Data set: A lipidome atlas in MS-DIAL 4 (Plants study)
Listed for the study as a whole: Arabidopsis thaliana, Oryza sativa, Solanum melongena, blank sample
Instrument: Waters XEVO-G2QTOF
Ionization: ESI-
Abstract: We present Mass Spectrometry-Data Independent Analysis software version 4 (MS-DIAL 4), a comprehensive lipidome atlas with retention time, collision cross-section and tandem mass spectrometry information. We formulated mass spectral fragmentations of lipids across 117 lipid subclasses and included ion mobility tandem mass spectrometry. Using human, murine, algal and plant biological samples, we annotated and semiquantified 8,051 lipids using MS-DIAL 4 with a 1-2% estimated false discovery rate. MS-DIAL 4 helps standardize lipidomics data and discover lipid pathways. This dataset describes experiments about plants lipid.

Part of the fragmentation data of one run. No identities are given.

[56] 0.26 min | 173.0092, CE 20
146.9656 100

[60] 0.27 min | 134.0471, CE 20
134.0401 100

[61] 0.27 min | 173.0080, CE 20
116.0459 100

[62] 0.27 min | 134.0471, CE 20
107.0379 100

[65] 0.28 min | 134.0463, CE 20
134.0399 100

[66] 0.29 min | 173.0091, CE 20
115.0076 100

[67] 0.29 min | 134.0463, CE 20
107.0363 100
107.8641 81

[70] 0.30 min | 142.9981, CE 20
100.0160 100
142.9965 86
107.2223 81
108.8323 81

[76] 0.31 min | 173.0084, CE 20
133.0320 100

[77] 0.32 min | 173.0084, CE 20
149.3576 100

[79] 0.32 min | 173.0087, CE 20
105.2621 100

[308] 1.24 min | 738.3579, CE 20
397.0925 100
227.1360 27
112.9816 21
460.4241 15
738.3636 15

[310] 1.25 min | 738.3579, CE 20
575.2084 100
595.2745 71
232.9415 41
298.9009 30
513.3524 30
622.1471 30

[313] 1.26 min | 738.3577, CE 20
309.9198 100
181.9669 81
176.8388 42
388.8381 42
738.3495 42
170.8939 40
274.7587 40

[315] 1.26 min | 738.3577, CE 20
517.0887 100
720.3105 76
523.2386 73
409.1485 54
647.9606 54
655.7100 51
477.0687 49
738.3495 49
189.1099 46
671.4607 46
699.9299 46

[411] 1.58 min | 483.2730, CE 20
255.2316 100
256.2376 18
152.9919 6
483.2689 5

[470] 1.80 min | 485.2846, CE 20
485.2831 100
469.2526 9
280.1260 5
470.2636 5
421.3105 3
264.0969 1
429.2191 1
444.3975 1
471.2772 1
427.1990 1

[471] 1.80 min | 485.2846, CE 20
485.2824 100
469.2531 19
280.1182 4
470.2570 3
421.3091 2
478.1022 2
421.3363 1
422.3097 1

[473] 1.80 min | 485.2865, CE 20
485.2838 100
469.2515 12
280.1205 3
421.3151 2
470.2481 2
471.2658 2
470.2750 1
455.2370 1
481.5650 1
422.3192 1
429.2234 1
476.9286 1
281.1086 1
316.0863 1
428.2109 1
303.7630 1
413.2064 1

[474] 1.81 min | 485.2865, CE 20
485.2857 100
469.2586 9
470.2597 6
280.1164 4
421.3102 2
469.3810 2
471.2696 1
429.2247 1
469.6944 1
428.2076 1
431.2273 1
281.1288 1
422.3169 1
476.9088 1
455.2304 1
287.8804 1
469.4305 1
406.2961 1
457.2570 1

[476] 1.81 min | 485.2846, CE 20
485.2840 100
469.2489 11
470.2579 7
478.5002 3
471.2575 3
280.1260 2
421.3157 1
422.3029 1
455.2336 1
413.1935 1
427.2084 1
453.2408 1

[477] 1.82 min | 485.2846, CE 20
485.2845 100
469.2513 13
280.1248 6
470.2451 3
470.2755 2
421.3173 2
455.2326 1
406.2666 1
422.3289 1
469.3721 1
422.2956 1

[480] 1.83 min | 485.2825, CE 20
485.2864 100
469.2545 13
470.2620 5
421.3117 4
428.2100 2
280.1215 2
422.3274 2
318.1620 2
477.4912 1
427.2007 1
323.2876 1
135.0468 1
281.1249 1
421.3428 1
455.2292 1
471.2648 1

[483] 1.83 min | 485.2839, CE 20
485.2821 100
469.2527 8
470.2623 4
280.1307 2
421.3211 1
422.3149 1
423.6952 1
422.7025 1
455.2609 1
416.2657 1
385.1591 1
405.3180 1

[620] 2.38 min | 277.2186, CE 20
243.8357 100
130.1422 82
207.8679 51
159.8907 32
259.2055 32

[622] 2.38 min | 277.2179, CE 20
243.9209 100
207.8577 63
208.8643 60
132.9437 57

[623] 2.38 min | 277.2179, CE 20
277.2205 100
168.8630 10
207.8528 10
159.8948 9
176.9432 9
233.2299 8
243.8330 8
234.2387 8
215.8215 7
225.8701 7

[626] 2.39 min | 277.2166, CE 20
277.2199 100
207.8607 18
100.9327 7
232.8203 6
233.2276 6
169.8077 6
225.8597 6
274.9013 6

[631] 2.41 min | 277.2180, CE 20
226.8781 100
207.8553 89
225.8745 47
219.1323 44
170.8613 42
275.2887 42
243.8337 40
174.7837 38

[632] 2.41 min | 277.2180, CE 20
277.2142 100
127.0772 81
261.8440 44
259.2047 37
206.8719 29
258.2483 28
166.0793 25
182.1304 25
207.8607 25
